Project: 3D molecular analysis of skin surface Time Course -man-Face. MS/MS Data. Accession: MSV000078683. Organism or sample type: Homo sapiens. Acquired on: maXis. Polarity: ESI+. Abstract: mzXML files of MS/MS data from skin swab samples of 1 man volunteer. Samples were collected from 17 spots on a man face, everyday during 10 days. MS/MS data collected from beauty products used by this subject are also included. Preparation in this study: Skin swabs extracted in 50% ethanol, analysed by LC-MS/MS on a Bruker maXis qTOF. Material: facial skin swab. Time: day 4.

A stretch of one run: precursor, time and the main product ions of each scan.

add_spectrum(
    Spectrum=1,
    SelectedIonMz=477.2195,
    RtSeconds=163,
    ions=[
    (110.0662, 78),
    (139.0517, 63),
    (167.0712, 58),
    (191.1066, 60),
    (195.1058, 63),
    (243.1341, 62),
    (257.1404, 74),
    (275.1543, 67),
    (277.1487, 60),
    (293.1552, 73),
    (295.0955, 89),
    (301.1215, 60),
    (351.7248, 74),
    (352.0646, 62),
    (390.6752, 96),
    (414.2018, 71),
    (420.7082, 63),
    (441.0122, 77),
    (455.1721, 60),
    (458.1962, 62),
    (459.2833, 68),
    (459.8507, 77),
    (459.9062, 70),
    (466.8683, 81),
    (467.8623, 90),
    (473.0080, 100),
    (474.2438, 75),
    (475.3354, 82)
]
)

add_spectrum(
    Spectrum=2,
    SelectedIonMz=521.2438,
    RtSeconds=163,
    ions=[
    (175.0650, 62),
    (184.1764, 60),
    (194.0176, 64),
    (213.1092, 64),
    (244.1333, 53),
    (250.0745, 60),
    (269.0837, 76),
    (281.1391, 55),
    (291.0836, 64),
    (305.1689, 59),
    (311.1925, 78),
    (313.0879, 52),
    (416.8308, 60),
    (425.1821, 53),
    (432.2248, 67),
    (435.3420, 67),
    (464.1630, 69),
    (466.4642, 69),
    (466.8813, 57),
    (470.7425, 76),
    (478.2428, 67),
    (498.4785, 76),
    (503.2938, 69),
    (504.3034, 59),
    (515.2229, 100),
    (518.3086, 100),
    (519.1155, 69),
    (519.1541, 64)
]
)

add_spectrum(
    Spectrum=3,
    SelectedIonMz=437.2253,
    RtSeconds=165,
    ions=[
    (120.0795, 66),
    (134.0815, 76),
    (136.0732, 97),
    (156.0679, 66),
    (183.0573, 66),
    (185.1502, 74),
    (197.0485, 63),
    (213.1123, 64),
    (213.9995, 80),
    (231.0624, 71),
    (235.1495, 76),
    (236.8464, 64),
    (240.8050, 67),
    (262.1651, 79),
    (280.1024, 80),
    (302.1211, 66),
    (330.6873, 73),
    (344.9755, 66),
    (350.6733, 70),
    (353.2123, 67),
    (362.1180, 66),
    (363.1602, 100),
    (366.6771, 67),
    (369.0209, 87),
    (392.0142, 69),
    (422.9569, 77),
    (433.4467, 80),
    (434.3048, 67)
]
)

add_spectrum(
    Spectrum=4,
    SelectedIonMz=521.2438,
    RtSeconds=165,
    ions=[
    (88.8744, 48),
    (124.9946, 61),
    (163.0720, 66),
    (175.0415, 64),
    (187.8793, 52),
    (209.0410, 45),
    (225.0870, 55),
    (247.9265, 51),
    (251.1397, 58),
    (275.0786, 72),
    (289.1380, 78),
    (291.1246, 45),
    (299.0943, 43),
    (302.8753, 52),
    (323.1554, 43),
    (328.0144, 60),
    (337.8595, 49),
    (365.0782, 52),
    (369.0898, 82),
    (425.3015, 51),
    (461.2179, 48),
    (465.9360, 54),
    (501.2958, 43),
    (502.5979, 94),
    (515.9510, 49),
    (518.5039, 100),
    (518.9935, 96),
    (519.4107, 61)
]
)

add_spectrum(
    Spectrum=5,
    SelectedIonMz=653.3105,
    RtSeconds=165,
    ions=[
    (193.0127, 71),
    (227.1281, 80),
    (231.1047, 100),
    (266.1374, 82),
    (274.1386, 57),
    (294.9097, 47),
    (299.1012, 78),
    (310.1018, 67),
    (311.1402, 78),
    (339.1814, 84),
    (368.1765, 43),
    (395.1058, 57),
    (397.1974, 67),
    (408.6593, 80),
    (411.2464, 75),
    (425.7449, 84),
    (434.1223, 51),
    (455.1343, 67),
    (469.9573, 75),
    (487.2208, 73),
    (534.1425, 88),
    (571.6612, 75),
    (579.1281, 75),
    (593.1305, 53),
    (593.1984, 80),
    (616.0276, 73),
    (637.2313, 84),
    (651.3159, 80)
]
)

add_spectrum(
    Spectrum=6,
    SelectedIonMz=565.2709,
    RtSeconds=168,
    ions=[
    (110.0684, 45),
    (120.0839, 65),
    (182.8689, 60),
    (251.1776, 58),
    (279.1173, 44),
    (290.0558, 46),
    (298.1897, 49),
    (304.1062, 59),
    (311.1647, 55),
    (323.1518, 64),
    (324.1615, 60),
    (325.1262, 60),
    (331.0276, 45),
    (331.1145, 60),
    (362.1444, 44),
    (384.1802, 63),
    (390.9785, 47),
    (397.2688, 44),
    (422.7400, 53),
    (461.1281, 47),
    (466.1938, 49),
    (467.9187, 62),
    (485.2809, 49),
    (514.8530, 65),
    (559.7697, 100),
    (562.8206, 55),
    (563.1700, 55),
    (563.2834, 46)
]
)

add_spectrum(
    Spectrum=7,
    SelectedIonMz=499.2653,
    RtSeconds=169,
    ions=[
    (93.0675, 33),
    (205.1228, 43),
    (241.0733, 31),
    (244.0525, 23),
    (264.0439, 27),
    (265.1738, 26),
    (271.0961, 33),
    (279.1570, 26),
    (281.0924, 25),
    (283.1417, 24),
    (283.1819, 24),
    (313.0828, 29),
    (319.1817, 24),
    (324.1076, 39),
    (351.0161, 29),
    (367.1001, 23),
    (376.1664, 25),
    (376.3827, 37),
    (407.0472, 29),
    (419.1748, 30),
    (438.9542, 35),
    (455.7032, 24),
    (481.7269, 30),
    (483.7210, 27),
    (490.2697, 28),
    (497.1624, 36),
    (497.2086, 28),
    (499.2654, 100)
]
)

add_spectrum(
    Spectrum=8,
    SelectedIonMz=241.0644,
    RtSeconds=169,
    ions=[
    (100.0465, 16),
    (107.0820, 14),
    (121.0191, 2),
    (121.0979, 16),
    (128.0346, 10),
    (132.0404, 9),
    (135.1159, 11),
    (145.1201, 5),
    (149.0983, 12),
    (159.1386, 19),
    (164.1514, 14),
    (165.9669, 6),
    (167.0918, 13),
    (180.1792, 10),
    (181.0458, 44),
    (182.0497, 27),
    (187.1188, 14),
    (205.1997, 13),
    (207.1373, 11),
    (222.0692, 16),
    (223.2125, 13),
    (225.1197, 8),
    (225.1495, 14),
    (230.7356, 17),
    (239.0856, 22),
    (239.1234, 30),
    (241.0667, 100)
]
)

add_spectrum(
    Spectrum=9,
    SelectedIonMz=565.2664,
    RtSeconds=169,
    ions=[
    (129.1066, 94),
    (161.1308, 55),
    (169.0425, 73),
    (190.0515, 55),
    (205.0743, 62),
    (231.0713, 58),
    (239.1060, 100),
    (241.0705, 74),
    (250.0714, 79),
    (263.1326, 56),
    (281.0457, 64),
    (337.1199, 62),
    (337.9288, 68),
    (404.1612, 73),
    (442.2169, 73),
    (446.1474, 55),
    (461.2091, 73),
    (464.1931, 50),
    (485.5525, 67),
    (501.1128, 61),
    (505.7661, 83),
    (534.8922, 67),
    (547.6536, 95),
    (550.1997, 68),
    (553.2618, 85),
    (563.1320, 62),
    (563.1845, 59),
    (563.2972, 77)
]
)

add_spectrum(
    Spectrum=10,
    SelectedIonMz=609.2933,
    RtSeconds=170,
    ions=[
    (189.1252, 54),
    (218.0303, 68),
    (235.1096, 67),
    (244.9799, 51),
    (249.1187, 53),
    (293.1383, 51),
    (307.1331, 50),
    (309.1805, 64),
    (311.1821, 59),
    (321.1297, 54),
    (332.2307, 47),
    (364.1430, 64),
    (367.2336, 60),
    (370.2069, 50),
    (383.1781, 60),
    (393.1931, 55),
    (394.1843, 46),
    (409.1661, 57),
    (430.1295, 46),
    (485.1622, 46),
    (503.2984, 49),
    (576.3195, 76),
    (589.3312, 45),
    (593.6441, 86),
    (594.8862, 100),
    (600.8331, 49),
    (600.9355, 46),
    (606.9860, 62)
]
)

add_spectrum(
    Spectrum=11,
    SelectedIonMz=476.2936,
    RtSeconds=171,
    ions=[
    (133.0811, 27),
    (225.0873, 34),
    (231.0567, 31),
    (237.1348, 24),
    (241.0710, 25),
    (247.1253, 27),
    (249.0752, 34),
    (253.0868, 32),
    (257.1336, 29),
    (265.1678, 27),
    (272.0550, 25),
    (280.1528, 34),
    (287.1552, 31),
    (293.1934, 25),
    (298.1146, 27),
    (301.2638, 34),
    (315.0533, 24),
    (323.3598, 37),
    (329.1188, 30),
    (331.0679, 37),
    (395.1183, 33),
    (431.1093, 32),
    (437.2471, 34),
    (455.1817, 27),
    (459.2798, 100),
    (460.2989, 37),
    (473.4811, 32),
    (474.7292, 34)
]
)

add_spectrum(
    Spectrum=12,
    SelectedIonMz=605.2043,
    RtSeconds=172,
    ions=[
    (209.0125, 41),
    (221.9332, 37),
    (265.0835, 32),
    (273.0953, 31),
    (311.1932, 43),
    (312.0364, 36),
    (318.0206, 39),
    (325.2020, 40),
    (391.0970, 33),
    (397.1146, 36),
    (435.3803, 46),
    (442.9128, 31),
    (479.7684, 31),
    (493.2189, 41),
    (498.7196, 36),
    (534.0419, 40),
    (565.5869, 40),
    (588.7477, 41),
    (591.4843, 54),
    (599.0499, 39),
    (600.2683, 80),
    (602.4744, 51),
    (603.1999, 51),
    (603.2661, 81),
    (603.2747, 49),
    (603.3688, 37),
    (603.4813, 97),
    (603.6756, 100)
]
)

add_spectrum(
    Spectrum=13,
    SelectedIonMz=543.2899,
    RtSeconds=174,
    ions=[
    (110.9616, 33),
    (111.0371, 31),
    (131.0678, 29),
    (133.0829, 30),
    (185.1120, 36),
    (187.1049, 31),
    (191.1394, 29),
    (195.1223, 27),
    (199.0228, 29),
    (211.0974, 29),
    (221.1326, 31),
    (239.1519, 29),
    (262.1292, 34),
    (285.1039, 30),
    (292.9131, 33),
    (301.1799, 36),
    (311.1993, 27),
    (325.1974, 29),
    (329.2369, 34),
    (393.2005, 29),
    (399.1507, 29),
    (414.2177, 29),
    (439.2498, 36),
    (442.4718, 31),
    (482.1109, 34),
    (493.0052, 48),
    (541.1845, 37),
    (543.2930, 100)
]
)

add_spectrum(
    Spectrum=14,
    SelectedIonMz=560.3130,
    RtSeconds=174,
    ions=[
    (143.1177, 19),
    (145.0720, 22),
    (179.9146, 24),
    (199.1351, 26),
    (201.0072, 21),
    (227.0827, 28),
    (237.1033, 19),
    (261.1248, 27),
    (279.0304, 21),
    (295.1519, 19),
    (298.2167, 24),
    (307.1213, 26),
    (313.1615, 33),
    (366.7070, 21),
    (397.2245, 19),
    (430.7525, 23),
    (444.2067, 29),
    (471.2258, 26),
    (495.0490, 22),
    (496.2853, 19),
    (499.2738, 19),
    (519.1241, 27),
    (543.2949, 100),
    (544.3117, 40),
    (545.3173, 21),
    (554.2447, 47),
    (556.8060, 27),
    (558.5921, 23)
]
)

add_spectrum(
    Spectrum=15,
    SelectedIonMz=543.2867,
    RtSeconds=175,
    ions=[
    (133.0851, 72),
    (160.9891, 71),
    (181.0535, 64),
    (208.0116, 65),
    (239.0779, 65),
    (239.2288, 64),
    (256.0932, 50),
    (261.1310, 54),
    (263.0611, 65),
    (263.1806, 61),
    (315.1051, 51),
    (323.1546, 56),
    (327.2139, 51),
    (343.0993, 65),
    (399.2022, 56),
    (414.2863, 61),
    (423.1320, 72),
    (429.0604, 61),
    (437.4327, 64),
    (451.8950, 71),
    (459.2911, 56),
    (480.4994, 100),
    (489.9781, 65),
    (498.3357, 62),
    (500.9962, 62),
    (536.3054, 72),
    (540.2766, 62),
    (541.2763, 64)
]
)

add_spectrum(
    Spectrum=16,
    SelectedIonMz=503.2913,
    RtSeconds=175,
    ions=[
    (133.0877, 76),
    (163.0691, 35),
    (192.1505, 43),
    (200.1418, 38),
    (216.1063, 35),
    (221.1343, 48),
    (233.1632, 38),
    (239.1056, 52),
    (253.1396, 38),
    (283.8114, 40),
    (307.1117, 47),
    (309.1940, 31),
    (313.1614, 35),
    (320.1277, 31),
    (340.1967, 33),
    (350.1956, 34),
    (352.0865, 38),
    (381.1309, 44),
    (438.4574, 46),
    (442.7688, 34),
    (459.2826, 44),
    (495.5804, 44),
    (499.5894, 32),
    (500.7244, 42),
    (500.7556, 34),
    (500.8848, 48),
    (501.2266, 41),
    (503.2971, 100)
]
)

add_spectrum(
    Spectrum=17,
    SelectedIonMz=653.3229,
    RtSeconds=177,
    ions=[
    (83.9751, 12),
    (151.0317, 15),
    (223.1588, 11),
    (229.1419, 15),
    (275.2037, 11),
    (351.1351, 11),
    (367.1151, 12),
    (369.1887, 11),
    (385.2181, 11),
    (417.1029, 13),
    (424.1319, 11),
    (430.6577, 13),
    (437.0087, 11),
    (440.0429, 11),
    (442.1957, 11),
    (531.2523, 14),
    (540.3234, 11),
    (549.2520, 16),
    (552.6764, 14),
    (597.4857, 20),
    (603.9541, 17),
    (628.2140, 17),
    (634.3849, 11),
    (648.9147, 14),
    (650.3553, 12),
    (651.1423, 11),
    (651.7977, 14),
    (653.3326, 100)
]
)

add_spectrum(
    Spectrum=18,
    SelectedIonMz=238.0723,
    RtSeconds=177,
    ions=[
    (95.1294, 36),
    (101.0383, 64),
    (107.0489, 84),
    (110.9239, 41),
    (119.0847, 66),
    (120.0779, 95),
    (120.9796, 66),
    (123.0417, 74),
    (123.1168, 100),
    (133.1289, 74),
    (156.9641, 57),
    (159.0582, 81),
    (167.1380, 64),
    (181.0510, 74),
    (181.0778, 83),
    (183.1190, 57),
    (192.1066, 81),
    (193.1701, 71),
    (195.1975, 69),
    (219.1277, 22),
    (221.0173, 71)
]
)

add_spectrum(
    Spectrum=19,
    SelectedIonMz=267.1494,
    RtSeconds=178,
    ions=[
    (85.9343, 26),
    (99.0455, 44),
    (110.0703, 31),
    (130.0739, 37),
    (138.0512, 36),
    (153.0932, 34),
    (166.9836, 35),
    (180.9438, 32),
    (181.1232, 35),
    (188.1136, 35),
    (194.0839, 29),
    (202.1120, 40),
    (206.0814, 30),
    (207.0912, 36),
    (209.0751, 29),
    (210.1961, 35),
    (214.9930, 33),
    (229.1297, 25),
    (229.2201, 30),
    (233.1116, 26),
    (233.2271, 27),
    (239.1611, 38),
    (241.1598, 33),
    (248.1329, 31),
    (249.1221, 80),
    (258.0239, 23),
    (265.0729, 31),
    (265.1462, 100)
]
)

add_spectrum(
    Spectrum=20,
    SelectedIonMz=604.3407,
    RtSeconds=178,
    ions=[
    (102.0671, 79),
    (111.0413, 79),
    (116.0697, 87),
    (167.0607, 70),
    (197.1348, 63),
    (290.1536, 84),
    (294.1406, 70),
    (311.1852, 63),
    (318.2361, 84),
    (323.1436, 80),
    (329.0491, 63),
    (329.0816, 66),
    (334.9785, 93),
    (339.1661, 70),
    (341.0565, 66),
    (386.0660, 68),
    (425.1488, 75),
    (482.2157, 71),
    (525.3643, 84),
    (530.2661, 71),
    (559.2555, 61),
    (569.2595, 86),
    (569.3164, 75),
    (573.1743, 87),
    (587.3215, 89),
    (588.3285, 100),
    (590.3310, 61),
    (602.2949, 80)
]
)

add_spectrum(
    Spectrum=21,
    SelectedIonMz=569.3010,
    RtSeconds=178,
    ions=[
    (182.9547, 79),
    (191.0321, 58),
    (205.0769, 58),
    (241.2866, 55),
    (251.1045, 76),
    (257.1454, 67),
    (261.0475, 58),
    (267.1574, 100),
    (291.1206, 54),
    (294.9330, 69),
    (311.1360, 55),
    (339.1185, 54),
    (349.0941, 58),
    (351.2021, 54),
    (353.0246, 63),
    (358.0986, 55),
    (412.8698, 55),
    (414.2419, 78),
    (419.2272, 57),
    (462.2863, 54),
    (473.7220, 60),
    (515.4619, 97),
    (552.1381, 54),
    (555.5245, 87),
    (558.8602, 79),
    (566.2819, 57),
    (567.2667, 61),
    (567.3085, 70)
]
)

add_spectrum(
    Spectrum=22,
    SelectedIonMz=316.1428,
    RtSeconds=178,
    ions=[
    (105.0342, 13),
    (105.0709, 21),
    (107.0448, 12),
    (108.9598, 14),
    (128.9798, 20),
    (146.0613, 14),
    (152.0459, 12),
    (155.0796, 14),
    (166.1359, 23),
    (177.0905, 12),
    (185.0064, 15),
    (194.8638, 17),
    (201.1003, 16),
    (209.0722, 13),
    (211.0685, 13),
    (231.1376, 15),
    (248.1141, 15),
    (257.0753, 19),
    (279.0569, 14),
    (279.1434, 13),
    (279.1766, 23),
    (279.1999, 21),
    (286.2948, 14),
    (301.1577, 24),
    (303.1415, 17),
    (305.1617, 15),
    (314.0356, 15),
    (316.1447, 100)
]
)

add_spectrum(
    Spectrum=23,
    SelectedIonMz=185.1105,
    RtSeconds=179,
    ions=[
    (97.9688, 2),
    (125.0922, 4),
    (126.9646, 11),
    (127.0745, 8),
    (127.0902, 8),
    (128.9526, 8),
    (128.9820, 13),
    (141.9580, 5),
    (143.9545, 13),
    (144.0023, 11),
    (145.1007, 12),
    (145.9304, 11),
    (147.1167, 12),
    (151.0719, 13),
    (163.1148, 10),
    (167.0683, 10),
    (169.0847, 14),
    (183.0945, 14),
    (185.1125, 100)
]
)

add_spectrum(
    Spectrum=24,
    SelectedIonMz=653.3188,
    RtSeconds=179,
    ions=[
    (169.0991, 45),
    (171.0484, 59),
    (181.0455, 100),
    (267.1605, 52),
    (321.1612, 46),
    (332.1829, 51),
    (351.1795, 41),
    (353.1837, 46),
    (363.1024, 43),
    (365.1913, 68),
    (366.1086, 57),
    (369.2155, 46),
    (394.1480, 55),
    (411.2131, 50),
    (413.2619, 46),
    (449.1110, 48),
    (472.3235, 59),
    (517.2525, 57),
    (530.8572, 43),
    (538.7371, 46),
    (597.6990, 45),
    (609.2033, 54),
    (633.3469, 55),
    (648.6857, 65),
    (649.4971, 45),
    (650.6998, 49),
    (651.3041, 60),
    (651.3538, 46)
]
)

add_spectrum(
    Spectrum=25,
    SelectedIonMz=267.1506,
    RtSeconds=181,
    ions=[
    (107.0572, 40),
    (112.9413, 31),
    (122.9910, 41),
    (124.8811, 51),
    (129.0659, 45),
    (141.0632, 39),
    (159.0808, 39),
    (189.1197, 52),
    (190.0624, 49),
    (191.1808, 57),
    (193.1425, 64),
    (197.0875, 39),
    (203.1322, 38),
    (205.0836, 100),
    (209.1243, 56),
    (209.1502, 33),
    (211.1930, 30),
    (221.0529, 44),
    (228.9944, 36),
    (229.2081, 50),
    (249.1092, 88),
    (251.1900, 20),
    (264.7784, 33),
    (265.0992, 47),
    (265.1388, 97)
]
)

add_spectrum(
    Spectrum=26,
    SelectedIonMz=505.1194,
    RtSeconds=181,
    ions=[
    (128.0526, 56),
    (130.0627, 43),
    (147.0083, 50),
    (161.0070, 50),
    (181.0484, 44),
    (209.1463, 100),
    (213.1865, 51),
    (233.1544, 44),
    (254.1385, 64),
    (268.0693, 43),
    (276.1390, 61),
    (311.1750, 54),
    (320.1566, 48),
    (322.6615, 46),
    (329.1686, 43),
    (365.8350, 71),
    (371.2185, 51),
    (413.2343, 55),
    (426.7389, 67),
    (428.1339, 73),
    (476.2688, 51),
    (478.5693, 67),
    (486.2236, 44),
    (490.2211, 67),
    (502.2807, 44),
    (502.7804, 55),
    (502.8786, 87),
    (503.5572, 48)
]
)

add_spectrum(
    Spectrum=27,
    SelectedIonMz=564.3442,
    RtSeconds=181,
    ions=[
    (94.0474, 59),
    (101.0583, 72),
    (134.0192, 62),
    (178.1013, 54),
    (185.0905, 58),
    (223.0579, 92),
    (228.1609, 52),
    (250.1627, 82),
    (261.1475, 63),
    (264.1958, 51),
    (297.1147, 73),
    (298.2135, 58),
    (304.1129, 51),
    (319.2314, 76),
    (337.1549, 56),
    (348.1580, 58),
    (351.1353, 59),
    (358.2267, 63),
    (369.2883, 52),
    (411.1815, 51),
    (487.8795, 90),
    (497.3017, 70),
    (505.1331, 51),
    (524.3845, 52),
    (547.3317, 100),
    (559.2514, 86),
    (561.7859, 59),
    (562.7351, 92)
]
)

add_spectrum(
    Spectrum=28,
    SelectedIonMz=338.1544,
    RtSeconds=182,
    ions=[
    (114.1056, 35),
    (120.0817, 70),
    (140.0793, 100),
    (150.0112, 46),
    (159.0810, 59),
    (188.9584, 45),
    (197.1240, 58),
    (217.1203, 72),
    (223.0640, 51),
    (225.1258, 67),
    (241.1232, 45),
    (243.2014, 52),
    (246.1997, 72),
    (249.0403, 54),
    (278.0908, 41),
    (279.0874, 46),
    (280.1791, 65),
    (293.0873, 68),
    (307.1752, 61),
    (316.1065, 55),
    (318.8975, 41),
    (322.1686, 59),
    (327.1786, 59),
    (329.1833, 43),
    (335.2014, 48),
    (336.1897, 58)
]
)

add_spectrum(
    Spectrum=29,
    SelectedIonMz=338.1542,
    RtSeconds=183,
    ions=[
    (109.0663, 50),
    (122.0724, 55),
    (151.1102, 44),
    (158.0259, 46),
    (173.1036, 57),
    (181.0540, 51),
    (203.1069, 51),
    (223.0938, 44),
    (225.0422, 47),
    (226.7623, 47),
    (230.1134, 52),
    (237.1345, 60),
    (260.1260, 48),
    (261.1330, 54),
    (263.1522, 52),
    (263.2006, 44),
    (267.1580, 45),
    (268.1576, 46),
    (297.0761, 64),
    (297.8462, 53),
    (298.1692, 47),
    (299.2975, 47),
    (305.7711, 52),
    (321.1743, 76),
    (323.2055, 57),
    (335.6592, 48),
    (336.1534, 100),
    (336.3430, 49)
]
)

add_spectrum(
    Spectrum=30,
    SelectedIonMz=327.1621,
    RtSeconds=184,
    ions=[
    (96.0499, 55),
    (107.0862, 55),
    (144.0552, 64),
    (148.9964, 83),
    (163.0771, 54),
    (175.0995, 54),
    (181.0486, 63),
    (181.1022, 51),
    (182.0919, 55),
    (219.0278, 75),
    (252.1248, 62),
    (257.0088, 55),
    (275.1510, 59),
    (279.2338, 63),
    (293.1071, 53),
    (293.1794, 58),
    (300.1313, 55),
    (303.1468, 58),
    (305.1595, 53),
    (307.1369, 53),
    (309.1143, 53),
    (310.0598, 53),
    (311.1332, 54),
    (314.7173, 51),
    (320.9374, 74),
    (325.1514, 51),
    (325.1872, 100),
    (325.2806, 74)
]
)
